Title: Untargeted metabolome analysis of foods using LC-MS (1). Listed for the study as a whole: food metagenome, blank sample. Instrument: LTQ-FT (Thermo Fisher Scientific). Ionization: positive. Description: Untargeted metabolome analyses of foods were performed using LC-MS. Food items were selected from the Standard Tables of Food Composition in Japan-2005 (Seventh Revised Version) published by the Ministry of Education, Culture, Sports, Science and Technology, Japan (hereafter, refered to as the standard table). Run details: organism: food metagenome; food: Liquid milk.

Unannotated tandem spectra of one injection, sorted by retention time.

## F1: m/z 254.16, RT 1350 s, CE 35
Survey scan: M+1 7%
{"x": [195.174, 194.104, 237.216, 235.872, 213.202, 212.215],
 "intensity": [1000, 543, 367, 30, 27, 25]}

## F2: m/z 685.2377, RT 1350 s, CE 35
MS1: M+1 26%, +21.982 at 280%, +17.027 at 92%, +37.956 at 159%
{"x": [342.983, 445.846, 666.820, 492.787],
 "intensity": [1000, 844, 162, 149]}

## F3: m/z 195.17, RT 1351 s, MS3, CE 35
{"x": [167.116, 125.014, 97.961],
 "intensity": [1000, 230, 98]}

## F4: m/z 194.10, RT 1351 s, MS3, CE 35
{"x": [166.109, 96.963],
 "intensity": [1000, 107]}

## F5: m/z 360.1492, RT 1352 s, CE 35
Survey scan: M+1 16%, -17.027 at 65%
{"x": [342.963, 325.093, 319.047, 113.385],
 "intensity": [1000, 301, 83, 41]}

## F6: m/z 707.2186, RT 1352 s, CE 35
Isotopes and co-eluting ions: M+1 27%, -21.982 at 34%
{"x": [365.259, 305.308],
 "intensity": [1000, 22]}

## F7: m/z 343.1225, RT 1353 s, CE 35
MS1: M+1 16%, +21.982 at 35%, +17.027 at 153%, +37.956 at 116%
{"x": [325.198, 252.984, 279.879],
 "intensity": [1000, 132, 107]}

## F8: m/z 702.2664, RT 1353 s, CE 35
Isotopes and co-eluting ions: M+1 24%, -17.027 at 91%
{"x": [525.814, 520.187, 268.268, 684.102, 585.892, 582.192],
 "intensity": [1000, 921, 687, 684, 530, 403]}

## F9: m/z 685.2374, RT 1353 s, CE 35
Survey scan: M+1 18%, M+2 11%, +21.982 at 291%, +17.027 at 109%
{"x": [564.767, 541.855, 640.982, 479.144, 669.610],
 "intensity": [1000, 961, 671, 500, 241]}

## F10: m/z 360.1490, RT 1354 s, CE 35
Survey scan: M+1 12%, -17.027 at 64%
{"x": [342.817, 324.763],
 "intensity": [1000, 117]}

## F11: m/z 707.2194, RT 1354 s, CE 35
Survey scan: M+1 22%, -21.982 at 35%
{"x": [365.296, 437.056, 513.945, 611.619],
 "intensity": [1000, 103, 63, 31]}

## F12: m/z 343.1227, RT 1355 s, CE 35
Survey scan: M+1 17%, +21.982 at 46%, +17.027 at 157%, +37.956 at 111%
{"x": [324.914, 283.983, 315.151, 163.004, 334.223, 228.077, 288.767, 180.839, 283.311],
 "intensity": [1000, 222, 132, 130, 129, 89, 84, 68, 42]}
